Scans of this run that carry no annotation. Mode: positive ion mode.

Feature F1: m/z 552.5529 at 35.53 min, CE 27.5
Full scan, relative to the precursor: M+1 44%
"M/Z","intensity"
"91.952","4"
"492.498","100"

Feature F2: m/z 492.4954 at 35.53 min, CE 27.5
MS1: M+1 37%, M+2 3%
"M/Z","intensity"
"54.722","6"
"59.568","3"
"61.715","3"
"65.830","3"
"67.238","3"
"91.952","11"
"117.465","4"
"324.199","4"
"492.497","100"

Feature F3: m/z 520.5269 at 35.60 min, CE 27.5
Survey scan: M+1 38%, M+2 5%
"M/Z","intensity"
"91.948","11"
"91.953","26"
"385.442","12"
"520.530","100"

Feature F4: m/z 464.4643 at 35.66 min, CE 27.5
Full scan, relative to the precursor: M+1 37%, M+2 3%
"M/Z","intensity"
"91.951","6"
"108.899","3"
"142.952","3"
"182.120","3"
"464.466","100"

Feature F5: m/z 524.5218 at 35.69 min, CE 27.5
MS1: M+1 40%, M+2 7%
"M/Z","intensity"
"405.837","3"
"464.466","100"

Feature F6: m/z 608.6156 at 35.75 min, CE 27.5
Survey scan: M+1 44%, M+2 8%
"M/Z","intensity"
"60.951","3"
"69.952","3"
"91.952","11"
"99.133","4"
"125.936","4"
"144.075","4"
"149.919","4"
"216.896","4"
"366.222","4"
"523.033","4"
"548.561","100"

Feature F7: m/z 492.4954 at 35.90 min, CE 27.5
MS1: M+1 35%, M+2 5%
"M/Z","intensity"
"91.950","11"
"130.862","4"
"258.063","4"
"311.923","5"
"476.528","4"
"492.498","100"

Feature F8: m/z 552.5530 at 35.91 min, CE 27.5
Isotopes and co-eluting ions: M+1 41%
"M/Z","intensity"
"91.950","4"
"492.498","100"

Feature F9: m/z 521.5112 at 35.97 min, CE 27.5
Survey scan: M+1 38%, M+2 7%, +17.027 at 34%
"M/Z","intensity"
"75.026","10"
"91.952","7"
"93.037","31"
"116.053","8"
"181.212","5"
"188.823","6"
"198.238","6"
"200.898","5"
"251.833","6"
"388.080","5"
"426.090","5"
"521.514","100"

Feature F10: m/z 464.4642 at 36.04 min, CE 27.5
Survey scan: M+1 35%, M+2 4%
"M/Z","intensity"
"91.950","6"
"228.284","3"
"228.835","5"
"293.263","3"
"464.467","100"

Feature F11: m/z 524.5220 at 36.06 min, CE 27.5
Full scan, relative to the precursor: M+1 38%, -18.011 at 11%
"M/Z","intensity"
"91.951","3"
"464.466","100"

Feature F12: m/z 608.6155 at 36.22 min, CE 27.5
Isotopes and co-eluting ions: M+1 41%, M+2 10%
"M/Z","intensity"
"60.951","6"
"91.950","8"
"91.955","5"
"103.056","4"
"166.818","3"
"210.903","4"
"216.951","4"
"322.209","3"
"548.561","100"

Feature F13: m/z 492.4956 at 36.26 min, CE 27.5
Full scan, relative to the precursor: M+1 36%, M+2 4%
"M/Z","intensity"
"91.952","10"
"120.050","4"
"141.874","5"
"267.259","5"
"492.497","100"

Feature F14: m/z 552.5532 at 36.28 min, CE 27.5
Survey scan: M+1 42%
"M/Z","intensity"
"91.952","4"
"492.498","100"

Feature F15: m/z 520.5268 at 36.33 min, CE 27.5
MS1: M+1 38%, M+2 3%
"M/Z","intensity"
"91.950","27"
"189.096","12"
"244.858","12"
"289.918","12"
"303.277","13"
"392.350","12"
"520.527","100"

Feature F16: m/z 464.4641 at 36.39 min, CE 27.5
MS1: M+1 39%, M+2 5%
"M/Z","intensity"
"91.954","3"
"129.069","3"
"216.026","3"
"275.291","4"
"310.817","3"
"418.044","3"
"464.466","100"

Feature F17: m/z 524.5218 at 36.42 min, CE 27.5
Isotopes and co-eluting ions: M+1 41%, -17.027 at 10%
"M/Z","intensity"
"360.842","2"
"464.466","100"

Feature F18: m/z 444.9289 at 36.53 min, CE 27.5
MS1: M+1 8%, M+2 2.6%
"M/Z","intensity"
"90.977","91"
"91.949","86"
"91.954","100"
"106.121","60"
"161.078","59"
"245.264","64"
"269.259","68"

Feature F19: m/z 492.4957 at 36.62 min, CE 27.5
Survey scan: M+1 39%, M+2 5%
"M/Z","intensity"
"54.721","4"
"91.950","14"
"105.349","5"
"166.648","4"
"178.685","5"
"259.802","5"
"492.498","100"

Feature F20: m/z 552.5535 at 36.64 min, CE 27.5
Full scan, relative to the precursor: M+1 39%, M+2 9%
"M/Z","intensity"
"91.950","5"
"492.498","100"

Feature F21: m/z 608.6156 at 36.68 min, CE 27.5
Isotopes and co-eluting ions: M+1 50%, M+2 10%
"M/Z","intensity"
"60.951","6"
"91.951","11"
"116.935","3"
"153.105","4"
"254.985","4"
"548.486","4"
"548.560","100"

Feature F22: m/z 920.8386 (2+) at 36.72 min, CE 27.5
"M/Z","intensity"
"158.965","11"
"161.601","4"
"172.980","5"
"199.414","4"
"202.414","4"
"203.318","5"
"209.321","5"
"226.952","100"
"240.967","68"
"294.941","10"
"362.928","38"
"376.943","54"
"417.495","6"
"430.917","21"
"444.932","37"
"467.205","6"
"628.520","7"

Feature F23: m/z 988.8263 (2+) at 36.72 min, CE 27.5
"M/Z","intensity"
"158.964","16"
"172.980","9"
"226.952","100"
"240.968","64"
"292.893","8"
"294.939","12"
"308.955","14"
"343.143","7"
"353.798","8"
"362.928","56"
"369.317","7"
"376.944","74"
"430.913","43"
"444.931","64"
"498.903","10"
"512.918","14"
"580.913","10"
"867.651","8"

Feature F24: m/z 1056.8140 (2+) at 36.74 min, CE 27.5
"M/Z","intensity"
"158.965","16"
"226.952","100"
"240.969","64"
"263.207","9"
"310.335","9"
"352.303","10"
"362.927","77"
"364.625","10"
"376.944","80"
"397.727","11"
"430.916","61"
"444.929","76"
"498.908","10"
"512.920","13"
"580.909","15"
"646.000","11"
"681.420","11"
"1182.482","13"

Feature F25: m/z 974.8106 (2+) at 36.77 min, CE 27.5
"M/Z","intensity"
"147.892","5"
"158.964","15"
"182.276","6"
"226.952","100"
"282.665","8"
"294.939","13"
"362.928","74"
"367.387","8"
"391.154","8"
"430.913","54"
"476.495","9"
"1074.212","10"
"1337.527","11"
"1663.209","12"

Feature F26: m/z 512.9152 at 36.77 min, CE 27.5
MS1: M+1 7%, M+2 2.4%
"M/Z","intensity"
"50.975","17"
"91.953","100"
"95.860","24"
"153.027","23"
"270.311","23"
"425.054","24"
"469.524","26"
"470.332","22"
"485.445","30"

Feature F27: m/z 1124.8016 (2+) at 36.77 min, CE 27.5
"M/Z","intensity"
"172.979","19"
"182.396","16"
"226.952","100"
"240.969","58"
"362.928","48"
"376.944","71"
"430.916","81"
"444.932","92"
"498.899","26"
"744.468","32"
"786.710","30"
"809.505","29"
"823.420","29"
"1031.230","34"
"1102.757","31"
"1118.285","33"
"2089.401","37"

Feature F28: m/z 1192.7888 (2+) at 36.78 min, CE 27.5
"M/Z","intensity"
"226.952","100"
"235.886","26"
"240.968","57"
"281.408","27"
"362.278","29"
"362.927","52"
"376.943","71"
"405.837","39"
"430.915","97"
"444.932","72"
"456.396","32"
"496.376","33"
"498.906","47"
"658.770","33"
"690.433","33"
"1693.483","42"

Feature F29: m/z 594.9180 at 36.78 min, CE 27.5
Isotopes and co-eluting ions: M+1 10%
"M/Z","intensity"
"75.108","25"
"91.952","100"
"106.018","39"
"109.129","32"
"423.275","36"
"515.999","44"
"580.700","34"

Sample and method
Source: Mus musculus
Acquired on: Thermo Q Exactive Orbitrap
Study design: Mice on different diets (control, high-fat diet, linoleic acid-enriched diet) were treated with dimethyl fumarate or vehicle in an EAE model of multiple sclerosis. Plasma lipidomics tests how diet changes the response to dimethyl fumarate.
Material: blood plasma
Treatment: dimethyl fumarate
Medium: high-fat diet
Run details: sample source: Plasma; diet: HFD
Project: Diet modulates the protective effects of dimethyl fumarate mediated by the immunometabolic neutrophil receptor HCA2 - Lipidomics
